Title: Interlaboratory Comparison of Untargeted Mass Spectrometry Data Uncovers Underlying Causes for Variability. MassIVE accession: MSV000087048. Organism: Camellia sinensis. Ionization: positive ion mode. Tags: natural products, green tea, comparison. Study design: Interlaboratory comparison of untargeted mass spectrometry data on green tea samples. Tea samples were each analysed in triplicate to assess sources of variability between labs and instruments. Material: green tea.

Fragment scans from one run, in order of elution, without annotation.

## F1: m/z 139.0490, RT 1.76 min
60.9883, 153
67.9888, 67
76.9992, 258
79.0189, 214
80.9452, 234
86.0038, 136
96.9706, 74
97.0359, 202
97.0665, 50
97.9687, 57
98.9615, 999
98.9864, 192
100.9577, 348
100.9837, 55
102.0135, 649
107.0029, 162
110.0701, 122
111.0447, 335
115.0529, 121
121.0283, 130
121.9758, 220
124.0549, 82

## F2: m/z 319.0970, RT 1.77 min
123.0464, 57
139.0397, 686
151.0394, 999
152.0437, 82
153.0188, 52
153.0536, 121
163.0411, 166
169.0495, 101
179.0368, 70
181.0495, 169
189.0557, 107
208.9903, 139
213.0504, 57
229.0507, 51
231.0662, 53
233.0788, 64
259.0629, 103
269.0448, 62
275.0606, 112
283.0609, 52
301.0684, 138
303.0435, 48

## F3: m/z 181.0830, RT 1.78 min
56.9423, 35
84.9606, 46
95.9754, 40
96.0569, 44
97.9692, 999
98.9610, 74
98.9703, 72
100.9325, 86
101.9491, 43
113.9642, 54
120.9874, 45
124.0515, 648
125.0536, 72
135.0435, 36
139.0023, 115
139.0372, 41
141.9610, 488
142.9548, 45
153.0538, 34
163.0396, 120
164.0366, 46
165.0181, 32

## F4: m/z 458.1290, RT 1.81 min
138.0559, 358
139.0396, 999
140.0437, 81
153.0190, 171
162.0556, 34
163.0402, 63
168.0662, 41
180.0659, 176
288.0866, 413
289.0880, 74
306.0976, 65
320.0766, 610
321.0794, 99
332.0783, 27
333.0612, 48

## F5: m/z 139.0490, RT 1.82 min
60.9842, 60
65.0390, 87
77.0005, 223
79.0207, 90
80.9740, 102
83.0489, 91
86.0037, 271
93.0335, 157
95.0089, 72
96.9604, 213
97.0276, 88
97.9689, 170
98.9626, 999
98.9839, 95
100.9560, 391
102.0141, 738
106.9943, 61
111.0440, 523
112.0511, 77
121.0306, 267
121.9717, 124
122.0336, 90

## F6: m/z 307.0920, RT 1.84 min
97.9782, 70
127.0395, 75
139.0392, 999
151.0417, 98
163.0395, 144
168.9134, 75
169.0628, 182
189.0546, 86
201.0506, 77
203.0333, 108
203.0693, 84
221.9844, 87
223.0587, 75
229.0479, 299
230.9143, 270
231.0278, 74
231.0647, 73
247.0613, 385
249.0410, 154
265.9784, 95
275.0597, 154
307.0927, 79

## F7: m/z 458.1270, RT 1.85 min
138.0547, 259
139.0385, 999
139.0636, 30
140.0441, 53
153.0202, 201
162.0583, 25
163.0349, 42
163.0464, 29
168.0642, 25
170.0848, 31
180.0687, 169
181.0526, 43
288.0870, 282
289.0692, 32
289.0909, 34
289.9919, 30
291.1354, 135
305.0660, 52
320.0749, 346
321.0815, 80
333.0577, 27
423.0860, 33

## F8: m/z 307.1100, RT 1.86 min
123.0428, 35
139.0393, 999
140.0432, 111
145.0469, 88
150.9520, 32
151.0416, 61
163.0397, 149
168.0652, 48
169.0482, 71
169.0680, 317
181.0493, 107
187.0828, 35
203.0663, 33
205.0348, 35
205.0573, 42
230.9053, 70
230.9174, 193
231.0276, 44
247.0611, 84
265.9722, 33
268.9767, 36
275.0579, 45

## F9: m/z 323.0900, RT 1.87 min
85.0258, 111
97.0297, 81
112.0776, 79
127.0390, 82
139.0403, 189
151.0394, 71
161.0216, 714
163.0452, 70
179.0283, 80
181.0562, 71
185.0414, 999
186.0446, 92
203.0522, 356
223.0186, 103
243.0635, 77
259.0596, 83
263.1070, 107
265.0308, 74
269.0431, 365
277.0237, 192
287.0557, 180
307.0409, 92

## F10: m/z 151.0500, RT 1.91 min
71.9542, 20
72.9371, 228
77.0401, 67
79.0535, 26
85.0290, 24
95.0492, 79
105.0332, 42
107.0499, 85
111.9691, 34
113.9638, 466
123.0448, 999
124.0470, 67
125.0607, 83
133.0292, 578
134.0320, 50
135.0441, 60

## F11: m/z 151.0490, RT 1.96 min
70.9400, 26
70.9589, 46
72.9371, 380
77.0401, 20
95.0523, 24
107.0487, 35
111.9694, 55
111.9866, 20
113.9645, 999
123.0441, 221
124.0476, 27
133.0297, 71

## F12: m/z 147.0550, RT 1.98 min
89.9387, 26
91.0551, 439
92.0579, 25
96.9611, 22
119.0496, 999
120.0527, 96
123.0440, 29
134.9211, 27
